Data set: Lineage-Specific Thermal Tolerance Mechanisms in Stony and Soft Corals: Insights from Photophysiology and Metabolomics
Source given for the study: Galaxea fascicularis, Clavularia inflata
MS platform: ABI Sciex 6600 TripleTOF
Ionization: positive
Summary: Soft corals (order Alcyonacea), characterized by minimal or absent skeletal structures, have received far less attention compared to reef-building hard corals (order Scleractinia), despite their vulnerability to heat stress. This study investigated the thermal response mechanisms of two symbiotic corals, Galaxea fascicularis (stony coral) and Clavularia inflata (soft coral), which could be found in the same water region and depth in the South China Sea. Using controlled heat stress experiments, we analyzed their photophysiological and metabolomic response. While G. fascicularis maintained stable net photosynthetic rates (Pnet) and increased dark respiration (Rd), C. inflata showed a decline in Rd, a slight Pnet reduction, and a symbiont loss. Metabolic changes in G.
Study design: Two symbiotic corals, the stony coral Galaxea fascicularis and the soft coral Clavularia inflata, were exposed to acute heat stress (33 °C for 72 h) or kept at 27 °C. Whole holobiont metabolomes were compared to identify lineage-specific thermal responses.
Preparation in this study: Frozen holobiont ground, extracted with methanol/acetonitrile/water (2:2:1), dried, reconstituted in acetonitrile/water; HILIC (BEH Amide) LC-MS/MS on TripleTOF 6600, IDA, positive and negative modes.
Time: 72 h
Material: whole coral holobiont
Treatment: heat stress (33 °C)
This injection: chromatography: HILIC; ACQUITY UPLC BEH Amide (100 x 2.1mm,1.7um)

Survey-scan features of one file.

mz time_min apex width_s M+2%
157.101 2.66 1.7e6 6 -
1017.514 2.66 1.7e6 5 -
70.495 2.66 1.6e6 3 -
734.596 2.67 1.0e7 5 -
732.578 2.67 9.8e6 6 -
617.457 2.67 8.8e6 4 -
101.107 2.67 8.7e6 5 -
580.436 2.67 6.8e6 3 -
132.102 2.67 5.3e6 10 -
621.452 2.67 4.8e6 4 -
239.179 2.67 4.5e6 6 -
464.337 2.67 4.0e6 7 -
159.117 2.67 3.3e6 5 -
173.132 2.67 3.3e6 7 -
752.638 2.67 3.1e6 6 -
742.563 2.67 3.0e6 5 -
70.719 2.67 2.9e6 3 -
357.242 2.67 2.5e6 5 -
215.179 2.67 2.5e6 6 -
779.508 2.67 2.4e6 3 -
793.581 2.67 2.3e6 11 -
187.148 2.67 2.2e6 4 -
169.101 2.67 2.2e6 5 -
183.117 2.67 1.9e6 7 -
229.195 2.67 1.8e6 5 -
199.148 2.67 1.8e6 7 -
361.201 2.67 1.7e6 3 -
664.457 2.67 1.7e6 5 -
745.582 2.67 1.6e6 7 -
197.132 2.67 1.6e6 6 -
525.358 2.67 1.6e6 3 -
131.086 2.67 1.4e6 5 -
95.086 2.67 1.2e6 5 -
718.561 2.68 1.0e7 11 -
724.608 2.68 9.3e6 7 -
309.242 2.68 7.9e6 5 -
962.583 2.68 7.7e6 4 -
709.581 2.68 6.9e6 7 -
702.470 2.68 2.9e6 4 -
740.638 2.68 2.9e6 4 -
213.164 2.68 2.1e6 5 -
754.655 2.68 1.9e6 6 -
584.491 2.68 1.8e6 3 -
766.617 2.68 1.7e6 20 -
243.211 2.68 1.5e6 6 -
682.524 2.68 1.3e6 3 -
499.342 2.68 1.2e6 5 -
339.290 2.68 1.1e6 3 -
337.274 2.69 1.1e7 5 -
259.206 2.69 1.1e7 5 -
591.441 2.69 9.5e6 4 -
241.195 2.69 9.3e6 5 -
680.546 2.69 8.3e6 7 -
964.599 2.69 6.8e6 4 -
706.562 2.69 6.0e6 6 -
726.623 2.69 5.7e6 6 -
712.607 2.69 5.4e6 7 -
589.425 2.69 4.5e6 4 -
175.148 2.69 4.0e6 5 -
351.253 2.69 3.7e6 7 -
105.621 2.69 2.8e6 3 -
493.280 2.69 2.8e6 9 -
716.548 2.69 2.5e6 9 -
738.586 2.69 2.5e6 22 -
969.497 2.69 2.2e6 3 -
904.594 2.69 2.2e6 3 -
421.259 2.69 2.1e6 6 -
714.531 2.69 2.1e6 5 -
684.540 2.69 2.1e6 3 -
349.237 2.69 2.0e6 7 -
80.064 2.69 1.9e6 3 -
652.516 2.69 1.8e6 9 -
312.290 2.69 1.8e6 5 -
105.070 2.69 1.8e6 7 -
738.531 2.69 1.7e6 3 -
584.465 2.69 1.4e6 3 -
754.495 2.69 1.4e6 3 -
740.546 2.69 1.2e6 5 -
157.134 2.69 1.0e6 15 -
698.591 2.70 9.2e6 7 -
518.421 2.70 8.7e6 3 -
654.532 2.70 7.9e6 14 -
692.546 2.70 5.1e6 11 -
615.498 2.70 4.9e6 5 -
593.456 2.70 4.4e6 5 -
318.300 2.70 4.3e6 6 -
442.389 2.70 3.7e6 4 -
971.512 2.70 3.4e6 4 79
688.354 2.70 3.2e6 7 -
704.546 2.70 2.7e6 5 -
307.227 2.70 2.6e6 5 -
961.584 2.70 2.0e6 4 -
361.237 2.70 1.9e6 4 -
261.221 2.70 1.9e6 5 -
991.502 2.70 1.9e6 3 -
595.471 2.70 1.8e6 3 -
475.269 2.70 1.2e6 6 -
403.248 2.70 1.2e6 5 -
666.531 2.72 1.0e7 7 -
313.274 2.72 8.2e6 5 -
609.199 2.72 6.3e6 4 -
311.258 2.72 5.8e6 3 -
585.451 2.72 5.6e6 3 -
926.583 2.72 4.6e6 4 -
690.370 2.72 4.4e6 7 25
930.613 2.72 3.6e6 4 -
589.483 2.72 3.4e6 4 -
650.225 2.72 3.0e6 4 -
670.525 2.72 2.8e6 4 -
934.646 2.72 2.4e6 3 -
931.539 2.72 2.2e6 3 -
225.112 2.72 2.0e6 7 -
690.532 2.72 2.0e6 11 -
695.325 2.72 2.0e6 7 -
932.629 2.72 1.9e6 3 -
549.178 2.72 1.7e6 4 -
652.453 2.72 1.7e6 5 -
678.531 2.72 1.5e6 11 -
636.425 2.72 1.3e6 4 -
937.582 2.72 1.3e6 3 -
491.264 2.72 1.3e6 5 -
225.123 2.72 1.1e6 15 -
178.109 2.72 1.1e6 8 -
587.467 2.73 5.1e6 3 -
928.598 2.73 4.3e6 4 -
82.065 2.73 3.3e6 25 -
447.251 2.73 2.5e6 3 -
933.553 2.73 2.4e6 3 -
734.558 2.73 2.4e6 5 -
583.436 2.73 1.8e6 3 -
166.072 2.73 1.8e6 3 -
107.049 2.73 1.7e6 6 -
693.309 2.73 1.5e6 4 -
872.602 2.73 1.5e6 11 -
140.093 2.73 1.3e6 23 -
686.584 2.73 1.0e6 5 -
100.076 2.74 1.0e7 17 -
640.515 2.74 4.1e6 9 -
295.238 2.74 4.1e6 3 -
71.606 2.74 2.4e6 8 -
677.494 2.74 2.2e6 6 -
117.955 2.74 2.1e6 19 -
766.580 2.74 1.7e6 3 -
230.140 2.74 1.3e6 25 -
174.995 2.74 1.2e6 26 -
98.060 2.74 1.1e6 19 -
189.114 2.74 9.7e5 17 -
191.154 2.74 9.6e5 17 -
504.405 2.75 7.7e6 3 -
670.561 2.75 6.1e6 15 12
126.077 2.75 6.0e6 30 -
502.390 2.75 2.3e6 3 -
638.500 2.75 1.9e6 7 -
704.484 2.75 1.8e6 9 -
631.436 2.75 1.4e6 12 -
152.107 2.75 1.2e6 5 -
190.109 2.75 9.8e5 18 -
156.984 2.76 9.8e6 28 -
115.958 2.76 6.0e6 28 -
234.041 2.76 3.9e6 5 -
137.059 2.76 3.2e6 5 -
572.335 2.76 3.2e6 3 -
158.981 2.76 3.0e6 29 -
454.389 2.76 2.3e6 4 -
275.055 2.76 1.3e6 3 -
154.980 2.76 1.3e6 25 -
285.242 2.76 1.2e6 4 -
84.081 2.76 1.2e6 19 -
250.907 2.76 1.0e6 15 -
80.948 2.76 9.7e5 11 -
207.124 2.76 9.1e5 15 -
448.342 2.77 7.5e6 6 -
676.490 2.77 5.5e6 6 -
550.351 2.77 4.7e6 3 -
152.983 2.77 1.3e6 26 -
139.098 2.77 1.2e6 16 -
500.375 2.77 9.1e5 3 -
137.107 2.77 9.0e5 15 -
108.081 2.77 8.6e5 16 -
476.374 2.78 4.8e6 3 -
143.004 2.78 1.3e6 18 -
200.093 2.78 1.1e6 17 -
86.097 2.78 1.0e6 17 -
570.319 2.78 9.8e5 3 -
1008.588 2.78 8.2e5 3 -
519.314 2.79 9.3e6 3 -
472.343 2.79 8.6e6 3 -
548.335 2.79 5.3e6 4 -
188.128 2.79 4.4e6 2 -
376.248 2.79 1.2e6 5 -
662.476 2.79 1.1e6 4 -
269.226 2.79 1.1e6 9 -
407.189 2.79 9.2e5 3 -
605.421 2.79 9.1e5 7 -
442.389 2.80 2.6e6 3 -
622.409 2.80 2.1e6 10 -
820.667 2.80 2.0e6 5 -
474.359 2.80 1.5e6 3 -
464.265 2.80 9.4e5 7 -
144.033 2.80 8.7e5 14 -
